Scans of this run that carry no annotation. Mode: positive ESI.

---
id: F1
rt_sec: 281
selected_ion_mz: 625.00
mass: [465.267, 454.328, 479.247, 112.113, 149.024, 305.100, 466.271, 177.106, 133.087, 562.393, 455.331, 241.192, 327.087, 365.194]
i: [10000, 5972, 5000, 2593, 2515, 2141, 2084, 1973, 1552, 1545, 1478, 1260, 1207, 1166]

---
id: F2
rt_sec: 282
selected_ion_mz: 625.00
mass: [465.267, 454.328, 479.247, 149.024, 112.113, 562.395, 305.101, 327.087, 466.271, 177.104, 455.331, 241.191, 365.194, 391.231]
i: [10000, 7393, 5059, 2800, 2788, 2473, 2438, 2311, 2109, 2056, 1765, 1587, 1360, 1056]

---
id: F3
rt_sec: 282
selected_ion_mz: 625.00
mass: [465.267, 454.328, 479.247, 327.087, 149.024, 562.394, 305.101, 112.112, 177.103, 466.271, 365.193, 455.331, 317.194, 241.191]
i: [10000, 5244, 4150, 3040, 2759, 2573, 2539, 2317, 1965, 1866, 1465, 1340, 1160, 997]

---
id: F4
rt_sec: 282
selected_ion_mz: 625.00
mass: [465.268, 327.087, 479.247, 149.024, 454.327, 305.101, 562.394, 112.112, 466.272, 177.103, 365.194, 317.194, 200.072, 556.218]
i: [10000, 3767, 3567, 3103, 2922, 2817, 2294, 2205, 2118, 1992, 1633, 1243, 1232, 1169]

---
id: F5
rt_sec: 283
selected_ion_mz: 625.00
mass: [465.268, 327.087, 149.024, 305.100, 479.247, 177.103, 112.112, 466.272, 365.194, 200.071, 562.394, 454.328, 317.195, 556.219]
i: [10000, 4802, 4214, 3743, 3147, 2688, 2556, 2163, 2039, 1978, 1848, 1622, 1428, 1274]

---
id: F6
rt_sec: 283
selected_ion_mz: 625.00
mass: [465.267, 327.087, 149.024, 305.101, 177.103, 112.112, 200.071, 479.247, 365.194, 317.194, 466.271, 562.393, 195.113, 95.024]
i: [10000, 7256, 6206, 5728, 4653, 3684, 3596, 3582, 2666, 2166, 2007, 1975, 1704, 1555]

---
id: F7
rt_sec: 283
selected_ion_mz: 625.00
mass: [327.086, 149.024, 465.267, 305.100, 177.103, 200.071, 112.112, 365.193, 479.247, 317.194, 95.024, 195.113, 567.299, 312.064]
i: [10000, 8018, 7646, 6953, 6440, 5576, 5088, 3542, 3406, 2747, 2325, 2299, 1974, 1785]

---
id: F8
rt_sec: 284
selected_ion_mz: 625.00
mass: [327.087, 149.024, 305.101, 177.103, 200.071, 112.113, 465.268, 365.194, 317.194, 195.113, 479.247, 95.024, 567.299, 337.211]
i: [10000, 6870, 6128, 5752, 5698, 4709, 3906, 3411, 2386, 2186, 2030, 1924, 1910, 1908]

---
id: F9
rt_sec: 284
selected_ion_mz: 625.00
mass: [327.087, 149.024, 200.071, 305.100, 112.113, 177.103, 365.194, 312.063, 317.194, 328.090, 562.394, 184.113, 567.299, 337.210]
i: [10000, 4731, 4653, 4314, 3381, 3196, 2627, 1992, 1805, 1805, 1799, 1731, 1631, 1523]

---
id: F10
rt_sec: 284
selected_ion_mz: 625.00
mass: [327.087, 200.071, 149.024, 305.100, 365.194, 112.112, 312.064, 328.090, 562.394, 184.113, 567.299, 200.144, 177.103, 317.194]
i: [10000, 3254, 2405, 2253, 1926, 1903, 1870, 1804, 1514, 1350, 1133, 1111, 1089, 1064]

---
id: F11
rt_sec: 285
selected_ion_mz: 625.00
mass: [327.087, 200.071, 312.063, 328.090, 365.194, 149.024, 112.112, 305.100, 562.394, 184.113, 298.084, 284.068, 200.143, 567.298]
i: [10000, 3110, 1949, 1826, 1638, 1333, 1276, 1210, 1175, 1139, 1016, 928, 848, 721]

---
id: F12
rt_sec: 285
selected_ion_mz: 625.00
mass: [327.087, 200.071, 365.194, 312.063, 328.090, 112.112, 562.393, 298.084, 184.113, 149.024, 284.068, 317.194, 509.293, 200.144]
i: [10000, 4353, 2098, 1952, 1855, 1350, 1220, 1028, 1000, 916, 914, 859, 844, 842]

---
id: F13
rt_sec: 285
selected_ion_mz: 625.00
mass: [327.086, 200.071, 365.194, 312.064, 112.112, 328.090, 509.293, 562.394, 317.193, 149.024, 523.272, 307.152, 156.082, 298.085]
i: [10000, 7314, 3442, 1863, 1860, 1775, 1626, 1492, 1241, 1115, 1065, 1057, 1000, 988]

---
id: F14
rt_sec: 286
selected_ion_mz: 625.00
mass: [200.071, 327.086, 365.193, 509.293, 112.112, 562.393, 523.272, 317.194, 539.303, 149.024, 135.081, 307.152, 312.063, 567.298]
i: [10000, 7803, 4744, 2979, 2595, 2212, 1891, 1877, 1597, 1471, 1432, 1428, 1318, 1294]

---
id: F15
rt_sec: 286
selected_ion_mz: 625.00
mass: [200.071, 365.194, 509.293, 327.087, 112.112, 523.273, 562.394, 539.303, 317.195, 149.024, 135.081, 567.299, 553.319, 307.153]
i: [10000, 5581, 4841, 4390, 3582, 3176, 2971, 2859, 2487, 2109, 1897, 1837, 1777, 1769]

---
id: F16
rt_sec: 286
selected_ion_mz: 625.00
mass: [509.293, 200.071, 365.193, 523.273, 112.112, 539.303, 562.393, 317.194, 149.023, 133.087, 362.191, 404.243, 567.299, 327.086]
i: [10000, 8643, 6162, 5034, 4934, 4829, 4319, 3289, 2812, 2766, 2688, 2642, 2561, 2444]

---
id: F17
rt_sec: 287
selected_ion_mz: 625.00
mass: [509.293, 539.303, 523.272, 365.193, 112.112, 562.393, 200.071, 133.087, 362.191, 404.244, 317.194, 269.082, 567.299, 510.297]
i: [10000, 5269, 4231, 4036, 3994, 3936, 3645, 2969, 2808, 2484, 2402, 2229, 2200, 2152]

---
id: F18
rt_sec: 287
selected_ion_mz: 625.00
mass: [509.293, 539.304, 523.273, 562.394, 112.112, 365.194, 269.082, 362.191, 404.244, 133.087, 525.285, 567.298, 510.297, 317.195]
i: [10000, 6958, 5088, 4709, 4277, 3804, 3713, 3313, 3042, 2754, 2389, 2356, 2323, 2186]

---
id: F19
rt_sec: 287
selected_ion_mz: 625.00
mass: [509.293, 539.303, 523.273, 562.394, 269.082, 112.112, 365.194, 362.191, 404.244, 133.087, 525.284, 567.298, 569.314, 317.193]
i: [10000, 7734, 6982, 6816, 5991, 4597, 4265, 4055, 3872, 3379, 2683, 2664, 2310, 2264]

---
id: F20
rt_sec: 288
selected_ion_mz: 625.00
mass: [562.393, 509.293, 269.082, 523.272, 539.303, 404.244, 365.194, 362.191, 112.112, 133.086, 525.285, 209.201, 569.314, 563.396]
i: [10000, 9448, 8271, 8252, 5933, 5435, 5225, 5049, 5024, 4136, 3530, 3296, 3174, 2998]

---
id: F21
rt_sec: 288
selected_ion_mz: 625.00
mass: [562.394, 509.293, 269.082, 523.273, 404.244, 362.191, 365.194, 209.201, 133.087, 112.112, 525.285, 569.315, 563.396, 539.303]
i: [10000, 8794, 7764, 6514, 6328, 5605, 4878, 4504, 4368, 3792, 3660, 3296, 3015, 2352]

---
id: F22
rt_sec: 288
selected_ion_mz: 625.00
mass: [509.293, 562.394, 269.081, 404.243, 523.273, 209.202, 362.191, 365.194, 133.087, 525.285, 569.314, 112.112, 563.397, 510.297]
i: [10000, 9639, 6938, 6899, 5835, 5723, 5615, 5215, 4458, 3589, 3452, 3250, 2915, 2197]

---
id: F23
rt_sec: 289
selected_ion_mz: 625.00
mass: [509.294, 562.394, 269.082, 209.202, 404.244, 365.194, 523.273, 362.192, 133.087, 112.113, 525.285, 127.124, 569.315, 510.298]
i: [10000, 7822, 6987, 6978, 5645, 5469, 4526, 4390, 3096, 2793, 2634, 2539, 2419, 2328]

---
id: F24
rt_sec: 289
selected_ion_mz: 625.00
mass: [509.294, 209.202, 269.082, 562.395, 365.194, 523.274, 404.244, 127.123, 112.113, 362.192, 510.297, 133.087, 145.076, 525.284]
i: [10000, 8789, 8247, 6084, 6040, 3994, 3506, 3049, 2646, 2357, 2180, 2103, 1750, 1729]

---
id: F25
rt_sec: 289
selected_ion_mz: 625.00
mass: [209.202, 269.081, 509.294, 365.194, 562.394, 127.123, 523.273, 112.112, 510.297, 404.243, 450.295, 100.076, 270.085, 145.076]
i: [10000, 9658, 9321, 5781, 3967, 3630, 3301, 2335, 1987, 1727, 1681, 1656, 1654, 1580]

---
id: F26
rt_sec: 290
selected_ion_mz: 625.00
mass: [269.081, 209.202, 509.294, 365.194, 127.123, 523.273, 562.394, 112.112, 510.297, 450.293, 270.085, 145.076, 210.205, 118.065]
i: [10000, 9458, 8281, 5034, 3596, 2637, 2494, 1921, 1873, 1807, 1659, 1516, 1447, 1247]

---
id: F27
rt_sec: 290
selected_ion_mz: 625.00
mass: [509.294, 209.202, 269.081, 365.193, 127.123, 523.273, 450.294, 510.297, 562.394, 145.076, 112.112, 270.085, 118.066, 210.205]
i: [10000, 9810, 9180, 4954, 3682, 2637, 2451, 2285, 2277, 1901, 1718, 1628, 1597, 1366]

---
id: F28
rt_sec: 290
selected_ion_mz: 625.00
mass: [509.294, 209.202, 269.081, 365.194, 127.123, 523.273, 510.297, 450.294, 562.394, 145.077, 118.065, 112.112, 210.205, 416.327]
i: [10000, 8452, 5454, 4958, 3147, 2551, 2141, 2111, 2068, 1932, 1522, 1377, 1213, 1068]

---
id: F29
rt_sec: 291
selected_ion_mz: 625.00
mass: [509.293, 209.202, 365.194, 269.082, 523.273, 127.123, 562.394, 510.297, 145.076, 450.294, 118.065, 112.113, 416.327, 210.205]
i: [10000, 8271, 5889, 3149, 3015, 2917, 2539, 2202, 1920, 1763, 1553, 1368, 1354, 1256]

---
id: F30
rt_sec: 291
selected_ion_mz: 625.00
mass: [509.294, 209.202, 365.194, 523.273, 127.123, 562.394, 510.297, 145.076, 269.082, 112.112, 118.065, 416.327, 366.198, 450.294]
i: [10000, 8735, 7378, 3965, 3240, 3052, 2172, 1842, 1737, 1643, 1462, 1448, 1433, 1387]

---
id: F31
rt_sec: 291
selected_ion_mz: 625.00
mass: [509.294, 209.202, 365.194, 523.273, 562.394, 127.123, 510.297, 112.113, 233.202, 307.153, 366.198, 145.077, 151.123, 210.204]
i: [10000, 9478, 9282, 4761, 4199, 3374, 2327, 2197, 2122, 1873, 1782, 1453, 1440, 1395]

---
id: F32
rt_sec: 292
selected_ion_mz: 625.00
mass: [509.293, 365.193, 209.201, 233.202, 523.272, 562.393, 151.123, 127.123, 112.112, 510.297, 307.152, 366.197, 69.045, 267.162]
i: [10000, 8906, 7305, 5493, 4487, 4309, 3562, 2615, 2443, 2269, 1871, 1694, 1677, 1417]

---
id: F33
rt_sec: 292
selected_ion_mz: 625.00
mass: [233.202, 509.294, 365.194, 151.123, 209.202, 523.273, 562.394, 69.045, 112.112, 510.297, 234.205, 127.123, 267.162, 307.153]
i: [10000, 9683, 7163, 6211, 4314, 3601, 3218, 2695, 2196, 2139, 1735, 1587, 1498, 1487]

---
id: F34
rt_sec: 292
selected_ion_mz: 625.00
mass: [233.202, 509.294, 151.123, 365.194, 69.045, 523.273, 209.202, 234.205, 510.297, 112.112, 562.394, 267.162, 307.152, 366.198]
i: [10000, 6348, 6152, 4783, 2590, 2120, 1801, 1752, 1459, 1395, 1392, 1002, 985, 887]

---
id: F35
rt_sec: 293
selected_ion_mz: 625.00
mass: [233.202, 151.123, 509.294, 365.193, 69.045, 234.205, 523.273, 112.112, 510.297, 307.152, 366.197, 209.202, 267.162, 450.294]
i: [10000, 6431, 4795, 4243, 2747, 1783, 1426, 1107, 1058, 814, 804, 739, 711, 684]

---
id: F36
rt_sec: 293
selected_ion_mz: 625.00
mass: [233.202, 151.123, 365.194, 509.294, 69.045, 234.205, 523.273, 112.113, 510.297, 450.294, 366.198, 152.127, 307.152, 267.163]
i: [10000, 6875, 3894, 3669, 2856, 2013, 1185, 1024, 804, 762, 734, 700, 692, 551]

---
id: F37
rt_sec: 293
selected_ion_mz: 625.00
mass: [233.202, 151.123, 365.194, 69.045, 509.294, 234.205, 523.273, 112.112, 450.293, 152.126, 366.197, 510.297, 307.152, 267.162]
i: [10000, 7056, 3286, 2908, 2448, 2057, 974, 959, 744, 724, 619, 566, 538, 444]

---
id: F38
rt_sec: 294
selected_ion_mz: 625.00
mass: [233.202, 151.123, 69.045, 365.194, 234.205, 509.293, 450.294, 112.112, 523.272, 152.126, 384.204, 307.152, 366.197, 267.162]
i: [10000, 7314, 2961, 2478, 2097, 1370, 964, 870, 792, 730, 518, 501, 453, 430]

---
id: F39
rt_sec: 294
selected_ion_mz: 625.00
mass: [233.202, 151.123, 69.045, 234.205, 365.193, 450.294, 112.112, 152.126, 509.293, 384.204, 523.273, 267.162]
i: [10000, 7148, 3015, 2101, 1649, 1276, 762, 712, 662, 645, 583, 414]

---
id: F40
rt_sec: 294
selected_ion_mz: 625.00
mass: [233.202, 151.123, 69.045, 234.205, 450.294, 365.194, 152.126, 384.204, 112.112, 267.162, 311.183, 485.251, 307.153]
i: [10000, 7437, 3132, 2126, 1669, 1213, 764, 697, 646, 589, 436, 428, 411]

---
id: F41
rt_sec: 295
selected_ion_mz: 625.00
mass: [233.202, 151.123, 69.045, 234.205, 450.293, 365.193, 384.204, 267.162, 152.126, 112.112, 311.183, 307.152, 553.319, 185.084]
i: [10000, 7637, 3052, 2166, 1746, 929, 859, 777, 767, 533, 524, 428, 424, 416]

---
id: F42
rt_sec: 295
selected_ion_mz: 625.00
mass: [233.202, 151.123, 69.045, 234.205, 450.294, 384.204, 267.163, 152.126, 365.194, 185.084, 311.183, 553.318, 112.112, 133.087]
i: [10000, 8081, 3420, 2345, 1409, 1010, 891, 826, 749, 515, 495, 487, 450, 414]

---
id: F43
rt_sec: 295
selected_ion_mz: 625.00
mass: [233.203, 151.123, 69.045, 234.205, 384.204, 152.126, 267.162, 450.294, 365.194, 553.320, 185.084, 569.312, 133.087]
i: [10000, 8696, 3669, 2627, 1130, 919, 793, 789, 636, 547, 457, 450, 439]

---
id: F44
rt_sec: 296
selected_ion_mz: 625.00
mass: [233.203, 151.123, 69.045, 234.205, 152.126, 384.204, 267.163, 365.194, 553.319, 569.313]
i: [10000, 9189, 3867, 2869, 1083, 1042, 634, 569, 551, 425]

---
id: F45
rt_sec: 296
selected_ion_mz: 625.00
mass: [151.124, 233.203, 69.045, 234.205, 384.205, 152.125, 365.194, 267.163, 553.319]
i: [10000, 9937, 3821, 3054, 753, 682, 582, 508, 493]

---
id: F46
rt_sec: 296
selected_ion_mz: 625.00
mass: [233.203, 151.123, 69.045, 234.205, 152.126, 365.194, 583.329, 553.319, 384.205, 267.162]
i: [10000, 9087, 3745, 2930, 1045, 580, 528, 524, 510, 503]

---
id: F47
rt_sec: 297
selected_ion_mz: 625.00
mass: [233.203, 151.123, 69.045, 234.205, 152.126, 553.319, 365.194, 267.162, 567.299, 583.330, 361.217, 112.112]
i: [10000, 8467, 3540, 2532, 859, 675, 674, 616, 532, 498, 430, 405]

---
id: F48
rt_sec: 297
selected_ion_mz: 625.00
mass: [233.202, 151.123, 69.045, 234.205, 553.320, 302.212, 365.193, 267.162, 567.299, 361.216, 152.126, 185.084, 112.112, 583.328]
i: [10000, 7241, 2981, 2050, 1102, 984, 942, 933, 766, 742, 690, 557, 531, 405]

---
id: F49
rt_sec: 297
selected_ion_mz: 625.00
mass: [233.202, 151.123, 302.212, 69.045, 553.319, 234.205, 267.162, 361.215, 365.194, 567.299, 185.084, 112.112, 303.214, 311.184]
i: [10000, 6099, 2949, 2627, 2212, 1666, 1565, 1530, 1504, 1332, 1002, 883, 685, 602]

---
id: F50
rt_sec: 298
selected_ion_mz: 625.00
mass: [233.202, 302.212, 151.123, 553.320, 361.213, 267.162, 69.045, 365.194, 567.298, 185.084, 303.215, 234.205, 112.112, 311.183]
i: [10000, 8433, 5942, 4851, 3252, 3171, 2776, 2637, 2581, 2019, 1848, 1653, 1580, 1299]

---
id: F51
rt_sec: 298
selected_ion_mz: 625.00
mass: [302.212, 553.320, 233.202, 267.162, 361.214, 151.123, 303.215, 567.299, 185.084, 365.194, 69.045, 112.112, 311.183, 554.322]
i: [10000, 4932, 4539, 3047, 3042, 2913, 2191, 2147, 2003, 1969, 1586, 1381, 1355, 1238]

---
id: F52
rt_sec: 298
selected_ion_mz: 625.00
mass: [302.212, 553.320, 267.163, 361.213, 233.202, 303.215, 185.084, 567.299, 365.193, 151.123, 554.323, 311.183, 112.112, 69.045]
i: [10000, 4839, 2815, 2732, 2310, 2064, 1851, 1763, 1663, 1552, 1229, 1220, 1140, 1017]

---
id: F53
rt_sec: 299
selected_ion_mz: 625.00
mass: [302.212, 553.320, 361.213, 267.162, 185.084, 365.194, 303.215, 567.299, 233.202, 554.322, 112.112, 151.123, 330.207, 269.160]
i: [10000, 6792, 3245, 3225, 2202, 2054, 1974, 1920, 1785, 1641, 1331, 1277, 1188, 1093]

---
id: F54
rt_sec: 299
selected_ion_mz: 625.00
mass: [553.320, 302.212, 267.163, 361.213, 365.194, 315.087, 185.084, 554.323, 567.299, 330.207, 303.215, 300.063, 112.112, 233.202]
i: [10000, 7158, 3821, 3740, 2800, 2793, 2607, 2473, 2173, 1770, 1560, 1527, 1481, 1418]

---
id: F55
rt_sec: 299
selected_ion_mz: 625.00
mass: [553.319, 315.087, 361.213, 267.162, 302.212, 554.322, 365.193, 300.063, 185.084, 567.299, 330.207, 112.112, 337.069, 269.160]
i: [10000, 4153, 3098, 2939, 2759, 2487, 2473, 2322, 2107, 2035, 1251, 1144, 1064, 978]

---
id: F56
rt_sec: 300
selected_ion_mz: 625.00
mass: [553.319, 315.087, 361.212, 300.063, 267.163, 365.194, 554.323, 567.299, 185.084, 337.069, 112.112, 403.296, 302.212, 316.090]
i: [10000, 6543, 3801, 3708, 3081, 2734, 2517, 2478, 2253, 1940, 1223, 1210, 1201, 1095]

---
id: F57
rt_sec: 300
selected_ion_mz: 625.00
mass: [315.087, 553.320, 361.212, 300.063, 267.163, 365.194, 337.069, 567.299, 185.084, 554.323, 403.296, 316.090, 112.112, 362.215]
i: [10000, 9395, 6064, 5732, 3230, 3225, 3220, 3101, 2350, 2307, 1805, 1732, 1377, 1223]

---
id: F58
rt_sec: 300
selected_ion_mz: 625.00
mass: [315.087, 361.211, 300.063, 553.319, 337.069, 365.194, 567.299, 267.162, 316.090, 554.322, 185.084, 403.295, 362.214, 112.112]
i: [10000, 6099, 5947, 5498, 3682, 2537, 2261, 1726, 1715, 1354, 1339, 1292, 1209, 1095]

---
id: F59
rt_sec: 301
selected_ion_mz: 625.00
mass: [315.087, 300.063, 361.211, 337.069, 553.320, 365.194, 316.090, 567.299, 406.217, 301.068, 267.162, 450.294, 362.215, 554.323]
i: [10000, 5903, 4368, 3921, 3591, 1931, 1696, 1497, 1085, 988, 834, 831, 828, 828]

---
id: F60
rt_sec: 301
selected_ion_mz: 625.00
mass: [315.087, 300.063, 337.069, 553.319, 361.211, 365.193, 316.090, 406.217, 567.299, 301.067, 554.323, 338.072, 285.041, 112.112]
i: [10000, 5674, 4548, 3501, 2522, 1814, 1803, 1254, 1200, 970, 865, 749, 737, 711]

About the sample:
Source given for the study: cover crops
Study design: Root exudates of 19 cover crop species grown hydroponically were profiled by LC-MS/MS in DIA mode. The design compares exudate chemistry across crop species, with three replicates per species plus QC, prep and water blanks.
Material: root exudate
Setting: hydroponic
Method: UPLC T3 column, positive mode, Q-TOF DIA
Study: CoverCrop RootExudates LCMS/MS DIA
